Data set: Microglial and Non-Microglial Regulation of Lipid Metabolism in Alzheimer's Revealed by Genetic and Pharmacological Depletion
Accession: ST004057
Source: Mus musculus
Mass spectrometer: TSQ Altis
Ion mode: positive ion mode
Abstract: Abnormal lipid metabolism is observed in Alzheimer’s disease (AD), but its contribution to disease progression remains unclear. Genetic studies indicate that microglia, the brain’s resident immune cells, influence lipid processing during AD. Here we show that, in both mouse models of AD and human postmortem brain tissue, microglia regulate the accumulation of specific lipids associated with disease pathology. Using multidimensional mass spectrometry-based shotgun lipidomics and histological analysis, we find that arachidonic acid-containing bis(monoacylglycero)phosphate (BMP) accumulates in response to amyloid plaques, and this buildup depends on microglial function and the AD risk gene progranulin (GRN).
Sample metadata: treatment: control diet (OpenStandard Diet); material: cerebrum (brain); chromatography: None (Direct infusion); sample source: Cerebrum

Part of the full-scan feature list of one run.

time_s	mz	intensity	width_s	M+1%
381	656.3	1.0e5	13	-
381	972.1	9.7e4	13	-
381	857.8	9.6e4	8	-
382	830.2	1.5e5	11	-
382	683.6	1.4e5	10	-
382	703.2	1.1e5	14	-
382	927.2	1.1e5	9	-
382	938.5	1.1e5	10	-
382	665.7	1.0e5	10	-
382	617.8	9.9e4	6	-
382	954.7	8.1e4	9	-
382	712.5	2.1e5	12	-
382	658.0	1.4e5	4	-
382	868.4	1.2e5	11	-
382	917.7	1.2e5	10	-
382	628.5	1.1e5	6	-
382	861.7	1.1e5	12	-
382	608.5	1.0e5	9	-
382	949.0	1.0e5	9	-
382	729.7	9.8e4	15	-
382	720.1	9.5e4	5	-
383	826.9	1.5e5	9	-
383	716.0	1.2e5	12	-
383	856.0	9.6e4	7	-
383	959.9	9.0e4	12	-
383	957.9	9.0e4	10	-
383	857.2	8.5e4	6	-
384	623.5	1.4e5	9	-
384	745.7	1.2e5	6	-
384	891.5	9.9e4	9	-
384	930.4	9.2e4	14	-
384	884.2	8.2e4	6	-
384	912.2	7.2e4	10	-
384	955.2	5.1e4	7	-
385	829.0	1.4e5	7	-
385	828.1	1.4e5	9	-
385	750.9	1.3e5	8	-
385	705.7	1.1e5	8	-
385	728.1	1.0e5	5	-
385	869.9	8.3e4	12	-
